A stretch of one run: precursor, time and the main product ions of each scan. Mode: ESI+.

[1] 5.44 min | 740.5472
mz,intensity
88.1128,115
711.4935,438
740.5457,999

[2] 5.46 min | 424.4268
mz,intensity
59.0620,520
239.1485,68
366.3742,287
383.3242,140
388.3538,999
424.4250,181

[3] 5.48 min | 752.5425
mz,intensity
184.0717,342
413.2654,79
675.4261,34
701.5557,999
752.5427,443

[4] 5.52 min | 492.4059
mz,intensity
102.1277,125
149.0227,33
363.1707,39
429.3715,298
447.3448,131
469.3633,999
475.2940,40
492.4035,265

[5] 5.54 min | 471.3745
mz,intensity
59.0601,27
413.2650,221
454.3091,30
471.3691,999

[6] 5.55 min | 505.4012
mz,intensity
59.0621,873
252.2691,96
264.2688,999
282.2775,103
283.1743,67
446.4318,119
464.4445,861
464.4738,39
470.3922,126
471.3634,46
482.3392,156
482.4103,49
482.4569,137
505.3980,848

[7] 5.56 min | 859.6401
mz,intensity
184.0736,62
413.2648,999
469.3280,160
469.3610,131
704.5226,312

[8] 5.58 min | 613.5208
mz,intensity
133.1007,12
203.1771,17
299.0618,14
300.0658,13
327.2889,139
356.0686,18
381.3044,11
469.3751,16
504.4378,268
611.5631,14
611.5858,15
613.5168,999

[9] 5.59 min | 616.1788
mz,intensity
327.2897,45
498.1527,16
504.4373,18
557.1631,132
613.1792,10
613.5192,334
614.1918,12
616.1752,999

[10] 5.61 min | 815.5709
mz,intensity
184.0726,136
219.1737,120
233.1897,50
780.5487,999
815.5666,249

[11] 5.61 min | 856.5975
mz,intensity
59.0636,48
219.1746,233
233.1877,103
362.1677,42
391.2815,44
579.5256,30
780.5517,621
796.4933,60
798.4897,31
815.4628,46
815.5635,621
815.6326,45
815.6937,50
856.5861,999

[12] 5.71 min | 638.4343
mz,intensity
88.1122,268
223.0502,27
271.2040,29
279.1149,38
335.1761,51
453.1207,38
509.1841,161
565.2460,139
621.3090,898
638.4314,999

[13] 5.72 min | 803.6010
mz,intensity
219.1743,999
220.1777,812
221.1804,208
730.4689,40
786.5327,315

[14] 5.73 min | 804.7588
mz,intensity
184.0728,203
219.1744,940
220.1777,999
221.1806,375
222.1832,56
731.4717,34
787.5353,315

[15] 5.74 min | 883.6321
mz,intensity
100.1117,43
184.0727,100
782.5587,54
854.5691,965
883.6278,999

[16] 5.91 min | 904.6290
mz,intensity
341.3051,42
627.5338,999
887.5645,150

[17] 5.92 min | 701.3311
mz,intensity
184.0724,999
414.3229,48
643.3038,40
684.4877,36

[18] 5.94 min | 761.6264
mz,intensity
184.0728,468
703.5744,999

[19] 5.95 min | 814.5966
mz,intensity
184.0726,230
339.2886,43
603.5331,112
628.5353,36
629.5385,145
703.5724,359
756.5511,999
761.5971,84
806.5665,40
814.6014,403

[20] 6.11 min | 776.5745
mz,intensity
184.0727,132
561.4850,46
583.4688,171
623.5032,56
625.5076,45
707.4612,135
764.5162,37
766.5338,999
776.5746,536

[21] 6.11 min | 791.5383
mz,intensity
184.0733,720
733.5604,59
754.5346,54
782.5677,999
791.5448,129

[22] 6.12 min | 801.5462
mz,intensity
184.0724,81
219.1735,590
369.3520,41
370.3531,28
618.5169,23
733.5510,82
742.5131,37
754.5319,90
769.4719,31
778.5364,38
782.5690,423
784.5310,49
791.5509,290
801.5543,999

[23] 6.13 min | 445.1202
mz,intensity
147.1183,65
161.1304,43
175.1520,46
189.1642,66
203.1785,61
233.2237,57
247.2546,63
307.2975,47
359.0261,76
369.2381,113
369.3518,999
369.4293,134
417.3820,44
428.3875,55

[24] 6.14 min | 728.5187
mz,intensity
119.0865,158
146.9804,213
369.3523,505
445.3651,286
523.4659,197
523.5140,82
544.5012,123
545.4534,358
545.5077,576
668.5034,159
669.4527,777
669.5013,999
683.4722,239
683.4913,168

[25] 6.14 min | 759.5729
mz,intensity
184.0732,225
185.0762,30
568.5080,101
692.4988,144
732.5550,556
751.5725,415
759.5707,999

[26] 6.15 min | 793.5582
mz,intensity
184.0733,220
770.5693,999
793.5540,118

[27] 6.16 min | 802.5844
mz,intensity
184.0722,250
219.1734,76
770.5676,102
793.5575,48
794.5685,999
802.5810,435

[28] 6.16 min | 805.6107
mz,intensity
124.9998,33
184.0728,946
219.1736,56
220.1771,33
621.4935,34
622.4901,130
746.4832,144
770.5674,54
782.5687,96
794.5679,417
802.5465,166
802.5946,344
803.9812,37
805.6191,999

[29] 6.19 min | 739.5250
mz,intensity
59.0622,55
184.0737,141
185.0773,37
556.5062,610
680.4982,999
734.5597,886

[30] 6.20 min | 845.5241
mz,intensity
623.5023,46
645.4835,436
769.4756,379
786.4499,48
828.5485,999
845.5273,273

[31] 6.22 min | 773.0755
mz,intensity
184.0733,448
264.2687,486
502.4995,129
520.5086,537
556.5079,82
645.4802,117
680.4973,181
682.5613,999
683.4768,152
700.5712,378
717.5872,686
739.5720,754
740.5752,133
769.4747,135

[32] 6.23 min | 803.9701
mz,intensity
184.0733,793
556.5064,99
599.5048,71
621.4839,787
645.4817,83
680.4954,102
682.5615,90
717.5917,278
739.5704,349
740.5743,82
745.4778,748
782.5688,858
783.5707,999
784.5717,292

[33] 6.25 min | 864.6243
mz,intensity
184.0731,130
806.5682,999
807.5776,52
850.2532,66
864.6206,205

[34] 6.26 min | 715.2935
mz,intensity
184.0719,999
185.0873,100
546.3896,344
574.4762,588
574.4930,559
600.5086,60

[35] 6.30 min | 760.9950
mz,intensity
124.9995,34
184.0734,999
185.0763,279
186.0776,115

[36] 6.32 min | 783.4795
mz,intensity
124.9998,64
184.0730,999
184.9604,51
185.0756,299
781.0633,134

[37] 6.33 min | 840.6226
mz,intensity
184.0729,342
185.0761,61
186.0769,50
655.5632,47
782.5672,744
785.5779,999
840.6173,134

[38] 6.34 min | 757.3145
mz,intensity
184.0724,564
579.5336,999

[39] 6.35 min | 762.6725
mz,intensity
184.0729,999
185.0758,417
186.0772,371
187.0810,75

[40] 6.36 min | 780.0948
mz,intensity
146.9815,38
184.0729,220
575.5021,75
579.5327,112
580.5369,999
597.4832,278
721.4769,365
758.5686,281
759.5726,266
760.5753,130

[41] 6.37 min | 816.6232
mz,intensity
184.0726,182
758.5688,999
759.5703,36
792.5879,118
808.5831,53
809.5891,35
816.6210,189

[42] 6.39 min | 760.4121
mz,intensity
124.9994,35
184.0732,999
185.0760,405
186.0776,169
758.1384,79

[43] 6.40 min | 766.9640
mz,intensity
184.0731,307
185.0758,42
580.5361,35
581.5404,39
758.5693,999
759.5701,116
760.5736,170

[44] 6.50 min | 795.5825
mz,intensity
184.0729,46
579.5345,999
778.5588,127
784.5817,109
795.5831,87

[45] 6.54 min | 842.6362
mz,intensity
184.0731,119
784.5847,999
790.5666,49
842.6359,205

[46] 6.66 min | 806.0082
mz,intensity
184.0727,411
623.4976,93
734.5695,271
747.4975,103
784.5859,57
785.5858,45
792.5888,999

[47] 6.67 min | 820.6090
mz,intensity
184.0728,238
185.0757,19
624.4979,23
637.5085,13
748.4941,25
761.4944,18
784.5823,14
806.5690,17
807.5756,261
807.6354,226
808.5832,84
809.5845,22
810.5972,19
820.5985,999

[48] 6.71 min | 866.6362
mz,intensity
184.0728,105
361.2738,36
724.5276,123
808.5844,999
866.6365,205

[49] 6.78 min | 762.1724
mz,intensity
124.9995,33
184.0730,999
185.0759,246
186.0772,60
760.1431,30

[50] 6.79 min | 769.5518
mz,intensity
184.0730,999
185.0758,126
628.5357,41
760.5831,769
761.5873,689
762.5872,160

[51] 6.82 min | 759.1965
mz,intensity
184.0730,999
185.0765,81

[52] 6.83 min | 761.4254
mz,intensity
124.9999,55
184.0732,999
184.9604,49
185.0756,297
759.1512,132

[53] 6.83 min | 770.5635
mz,intensity
184.0729,999
185.0759,131
629.5406,53
760.5816,84
761.5858,576
762.5914,100
763.5951,38

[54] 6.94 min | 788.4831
mz,intensity
124.9995,35
184.0728,999
185.0757,357
186.0772,142
786.0789,83
786.5956,43

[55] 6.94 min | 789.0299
mz,intensity
184.0733,999
185.0761,274
186.0771,106

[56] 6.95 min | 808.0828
mz,intensity
146.9805,41
184.0729,875
185.0760,143
186.0771,56
603.5338,70
625.5146,342
749.5073,472
786.5984,350
787.6005,571
788.6050,999
789.6080,222
805.9934,33

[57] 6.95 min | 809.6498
mz,intensity
184.0731,999
604.5346,32
625.5150,70
626.5194,133
749.5079,86
750.5101,189
786.5970,203
787.6019,73
809.6433,761

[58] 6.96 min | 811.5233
mz,intensity
124.9994,53
184.0725,999
184.9598,40
185.0751,265
809.0016,130

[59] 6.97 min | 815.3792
mz,intensity
124.9991,30
184.0726,740
185.0748,245
811.6010,999

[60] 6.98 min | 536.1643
mz,intensity
149.0441,92
167.0543,120
223.0619,30
225.0451,29
239.0943,64
281.0507,142
299.0610,918
326.9632,33
344.9756,127
359.0284,112
415.0360,233
503.1073,366
519.1371,270
536.1644,999

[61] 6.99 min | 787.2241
mz,intensity
86.0976,36
124.9999,81
184.0729,999
184.9601,52
185.0752,209
784.0763,32
785.0819,124

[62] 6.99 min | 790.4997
mz,intensity
124.9993,40
184.0729,999
185.0758,312
186.0771,199
187.0798,43
628.5812,50
786.6015,51
787.6013,498
788.0827,41

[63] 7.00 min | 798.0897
mz,intensity
184.0727,438
502.3275,39
603.5310,57
607.5621,47
625.5142,122
626.5151,63
651.5330,228
749.5064,140
750.5061,89
786.6005,999
787.6019,977
788.6035,87
790.6089,124
792.5831,489

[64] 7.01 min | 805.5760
mz,intensity
184.0732,319
502.3275,524
503.3352,71
506.3597,405
603.5328,271
604.5392,77
625.5151,211
626.5154,78
749.5044,240
750.5108,232
786.5985,999
787.6040,913
798.5980,479
805.5734,278

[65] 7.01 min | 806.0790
mz,intensity
184.0729,502
502.3289,623
503.3330,176
506.3592,461
507.3589,127
603.5314,256
604.5402,126
663.4312,55
664.2616,72
765.4788,80
786.5964,169
787.6035,141
798.0884,235
806.0762,999

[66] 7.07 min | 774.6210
mz,intensity
184.0726,999
341.3045,57
627.5315,541
768.5503,242

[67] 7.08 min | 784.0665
mz,intensity
184.0725,411
774.5975,999

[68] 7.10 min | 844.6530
mz,intensity
184.0724,124
786.5984,999
836.6130,101
844.6504,189

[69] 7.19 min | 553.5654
mz,intensity
252.2686,82
253.2718,78
264.2687,773
265.2722,792
282.2794,122
283.2829,131
505.5175,67
517.5175,229
535.5269,999

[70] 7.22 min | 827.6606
mz,intensity
184.0728,599
185.0754,102
186.0766,59
264.2684,31
610.5850,999
809.6577,73
813.6173,31

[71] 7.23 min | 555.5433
mz,intensity
253.2700,31
264.2682,204
265.2713,448
266.2746,301
267.2799,66
282.2776,30
283.2837,61
284.2857,51
519.5237,81
535.5254,72
536.5298,322
537.5341,999
555.5439,189

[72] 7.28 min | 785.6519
mz,intensity
146.9812,29
184.0735,638
580.5379,51
601.5159,22
602.5207,126
725.5100,25
726.5129,223
759.5688,38
759.6362,124
767.6417,20
785.6437,999

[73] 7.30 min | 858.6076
mz,intensity
184.0732,179
675.5327,104
799.5235,119
800.6171,341
824.6170,798
858.5982,999

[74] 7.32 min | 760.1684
mz,intensity
184.0730,522
296.2947,33
579.5342,999

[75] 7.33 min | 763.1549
mz,intensity
125.0000,46
184.0734,999
185.0760,147
761.1583,47

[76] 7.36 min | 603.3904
mz,intensity
143.0154,116
329.2146,346
515.4099,999
532.4376,186

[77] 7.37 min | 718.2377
mz,intensity
184.0725,143
261.2214,33
263.2375,51
335.2585,76
337.2731,999
339.2874,47
515.4097,53
599.5009,860
617.5141,695
634.5427,682

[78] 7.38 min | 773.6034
mz,intensity
184.0727,999
185.0757,116
361.2722,193
392.2907,108
611.5385,95
725.5082,35
752.5576,553
762.5985,346
763.6005,45

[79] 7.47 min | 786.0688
mz,intensity
184.0732,999
772.6208,242

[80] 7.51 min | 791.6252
mz,intensity
184.0734,243
185.0761,40
186.0775,27
788.6152,249
791.6268,999

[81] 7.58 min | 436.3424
mz,intensity
57.0742,34
71.0870,57
113.1328,34
149.0221,999
167.0317,232
261.1518,71
279.1591,128
391.2850,531
436.3427,548

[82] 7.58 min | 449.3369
mz,intensity
59.0617,999
149.0230,295
167.0329,64
279.1638,40
391.2805,298
436.3398,401
436.4420,46
436.4659,46
449.3419,354

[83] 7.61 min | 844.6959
mz,intensity
184.0724,157
664.6194,108
682.6326,313
785.5421,31
786.5982,172
838.6302,999

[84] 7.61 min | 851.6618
mz,intensity
184.0726,222
282.2797,54
646.6114,121
664.6205,753
682.6334,911
764.5959,65
784.5840,118
785.5425,333
786.5999,678
792.6026,96
838.6270,999
844.5321,56
844.6185,899
844.6819,430

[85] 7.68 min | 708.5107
mz,intensity
439.2036,94
495.2654,391
551.3284,401
607.3910,487
663.4537,902
708.5110,999

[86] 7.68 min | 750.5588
mz,intensity
88.1132,121
580.5366,10
663.4541,9
721.5056,175
748.1609,8
750.5576,999

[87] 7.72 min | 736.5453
mz,intensity
579.5327,999
665.5070,32
685.4370,300
694.5337,147
736.5417,259

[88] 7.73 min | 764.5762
mz,intensity
102.1280,86
184.0725,184
579.5344,65
663.4540,19
758.5676,534
764.5861,999

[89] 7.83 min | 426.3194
mz,intensity
86.1025,218
88.1139,220
101.0614,909
118.9177,64
162.9584,299
180.9559,197
198.9624,165
216.9772,999
409.2736,593

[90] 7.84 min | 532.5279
mz,intensity
55.0196,72
89.0600,52
115.0208,46
143.0155,519
151.0947,534
275.2562,43
329.2118,419
347.2264,49
426.2989,45
474.4871,122
515.4108,999
515.4439,64
532.5305,714

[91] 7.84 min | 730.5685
mz,intensity
143.0169,116
151.0980,144
329.2137,306
339.2860,284
392.2908,151
457.4592,81
474.4877,94
515.4109,621
532.3854,99
532.4144,80
532.4536,88
532.5242,346
589.5588,272
730.5722,999

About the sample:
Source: Mus musculus
Preparation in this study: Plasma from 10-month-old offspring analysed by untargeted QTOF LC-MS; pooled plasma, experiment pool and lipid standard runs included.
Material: plasma
Time: 10 months
Treatment: maternal Mediterranean diet plus BPA
Dataset: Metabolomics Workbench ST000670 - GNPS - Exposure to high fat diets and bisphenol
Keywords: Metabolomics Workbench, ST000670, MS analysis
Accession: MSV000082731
